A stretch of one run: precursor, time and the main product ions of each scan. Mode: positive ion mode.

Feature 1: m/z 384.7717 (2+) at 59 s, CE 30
strong (>30%): 384.7719 334.7274 102.0911
medium (5-30%): 585.3744 335.2289 234.1774 123.1166 284.6832 193.1385 184.1686 202.1066 314.7107 485.2837 586.3776

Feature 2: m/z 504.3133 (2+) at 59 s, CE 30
strong (>30%): 334.7279 824.5257 140.1429 341.2450 123.1163 585.3745 202.1079
medium (5-30%): 825.5355 485.2881 335.2289 375.7673 284.1862 353.7543 113.0597

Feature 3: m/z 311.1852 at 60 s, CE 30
strong (>30%): 311.1842 109.1011 57.4384 228.5648 97.1001 89.5696 195.5065 64.6146

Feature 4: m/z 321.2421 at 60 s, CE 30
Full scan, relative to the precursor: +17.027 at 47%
strong (>30%): 321.2438 137.0970 176.0561 73.9368 56.0246 153.0903 184.2377

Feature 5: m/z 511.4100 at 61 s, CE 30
strong (>30%): 210.2219 184.1695 511.4132
medium (5-30%): 97.0756 66.0077 202.0320 428.7747

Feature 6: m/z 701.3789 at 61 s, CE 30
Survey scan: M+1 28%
strong (>30%): 287.1753
medium (5-30%): 184.0727 288.1782
weak (<5%): 93.9811

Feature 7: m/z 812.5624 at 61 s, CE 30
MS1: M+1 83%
strong (>30%): 398.2411 812.5687 184.0736
medium (5-30%): 102.0916 101.8764

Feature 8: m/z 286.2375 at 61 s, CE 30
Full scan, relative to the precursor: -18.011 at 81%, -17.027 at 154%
strong (>30%): 133.0760 286.2348 155.1061 123.1162 186.1496 268.2251 106.8652 224.2209 233.1862

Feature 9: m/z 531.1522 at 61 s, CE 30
strong (>30%): 119.0856 209.0113 471.1323 116.1063 117.1019 263.0058 337.0583 469.1151 250.1116 58.0654 166.7944 156.9504 118.1223 227.0221

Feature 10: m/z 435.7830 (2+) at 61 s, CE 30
strong (>30%): 376.2593 119.0853
medium (5-30%): 120.0885 377.2631 335.2309 202.1080 121.0921 285.1866 234.6802 435.7766 123.1170 335.7301 203.1127 340.2009

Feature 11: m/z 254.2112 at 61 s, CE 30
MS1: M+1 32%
strong (>30%): 127.1113 254.2128 141.1273 123.1164 236.2027
medium (5-30%): 83.0852 111.0806 178.1619 100.1123 129.0908 135.1166

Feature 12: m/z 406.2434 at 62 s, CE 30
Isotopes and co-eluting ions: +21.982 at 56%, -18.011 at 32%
strong (>30%): 102.0907 88.1117 234.1767 64.8557

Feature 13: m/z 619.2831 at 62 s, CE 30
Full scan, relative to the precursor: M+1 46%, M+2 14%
strong (>30%): 205.0793
medium (5-30%): 164.0409
weak (<5%): 95.4573 93.3335 101.3037

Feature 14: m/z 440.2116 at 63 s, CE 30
strong (>30%): 440.2097
medium (5-30%): 109.1007 88.1118 53.9370 432.7393 63.0597 192.0309 80.0938 225.8653 198.1715

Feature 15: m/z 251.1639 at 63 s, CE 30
strong (>30%): 151.1121 251.1668 63.9565 139.1108 194.8484 123.0796 248.1826

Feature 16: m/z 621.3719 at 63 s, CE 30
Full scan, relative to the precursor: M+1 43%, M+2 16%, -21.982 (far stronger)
strong (>30%): 184.1691 185.1732
medium (5-30%): 298.2019 468.3502 184.0726 543.2523 424.9194

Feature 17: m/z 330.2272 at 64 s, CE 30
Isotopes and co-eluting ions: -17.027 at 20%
strong (>30%): 206.1018 88.0757 69.0697 85.0285 125.1321
medium (5-30%): 83.0854

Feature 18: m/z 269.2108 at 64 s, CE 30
strong (>30%): 137.1331 123.1169 109.1008 251.1999 153.1279 85.0648 83.0854 121.1001 111.0802 95.0854 57.0338 193.1771 60.9523 50.9711

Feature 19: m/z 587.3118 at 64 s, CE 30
strong (>30%): 173.1078
medium (5-30%): 100.0265 399.7961 339.2381

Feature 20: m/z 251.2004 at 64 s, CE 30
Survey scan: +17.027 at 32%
strong (>30%): 251.2034 60.0920 99.0434 57.9655 106.1122

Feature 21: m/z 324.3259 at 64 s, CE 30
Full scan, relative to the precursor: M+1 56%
strong (>30%): 324.3268
medium (5-30%): 93.1380 115.5906 80.1914 65.9051 170.7344 139.4645 182.4108 271.4016

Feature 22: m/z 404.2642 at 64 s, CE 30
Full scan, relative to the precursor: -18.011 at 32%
strong (>30%): 88.1121 107.0974 143.9530 203.2395 93.0615

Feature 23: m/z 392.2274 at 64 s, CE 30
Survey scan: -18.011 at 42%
strong (>30%): 376.2596
weak (<5%): 149.0220 88.1116 50.0697

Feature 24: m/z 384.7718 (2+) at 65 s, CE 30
strong (>30%): 384.7715 334.7276 102.0910
medium (5-30%): 123.1170 335.2309 234.1783 585.3762 285.1834 202.1060 284.6848 184.1335 88.1118 109.0645 494.5623

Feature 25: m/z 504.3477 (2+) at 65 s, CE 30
strong (>30%): 504.3478
medium (5-30%): 334.7276 140.1430 353.7525 454.3017 341.2437 123.1168 824.5242 312.7144 202.1079 585.3751 375.7681 354.2560 284.1848

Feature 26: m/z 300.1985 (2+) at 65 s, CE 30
strong (>30%): 250.1551 282.1143 143.0934 300.1962 216.1231 111.0803 265.2155 250.6582 193.1386 234.1773 133.1388 123.1165 71.8253 297.8095

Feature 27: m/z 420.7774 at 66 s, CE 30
strong (>30%): 376.2591
weak (<5%): 313.2157 202.1077 58.0651 216.1227 123.1164 377.2636 140.1430 217.1261 99.0439

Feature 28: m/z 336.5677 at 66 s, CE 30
strong (>30%): 123.1167 202.1090 109.0644 97.0646 154.9704 164.8146 63.9251

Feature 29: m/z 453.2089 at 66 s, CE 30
strong (>30%): 283.1145 299.2067 381.1941 298.2003
medium (5-30%): 129.1575

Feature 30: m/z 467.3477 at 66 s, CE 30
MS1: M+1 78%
strong (>30%): 385.2697 467.3493 102.0910
medium (5-30%): 225.1116 55.0177 166.1594 81.0699 202.1081
weak (<5%): 84.0809 274.1274 303.8904 286.9964

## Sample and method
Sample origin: Caenorhabditis elegans
Acquired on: Thermo Orbitrap ID-X Tribrid
Sample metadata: genotype: wild type; material: whole worms (day 1 adults); time: day 1 adult; method: positive mode lipidomics, C18; medium: NGM plates with OP50, 51 mM NaCl; chromatography: Reversed phase; Thermo Accucore Vanquish C18+ UHPLC (100 x 2.1mm, 1.5um)
Data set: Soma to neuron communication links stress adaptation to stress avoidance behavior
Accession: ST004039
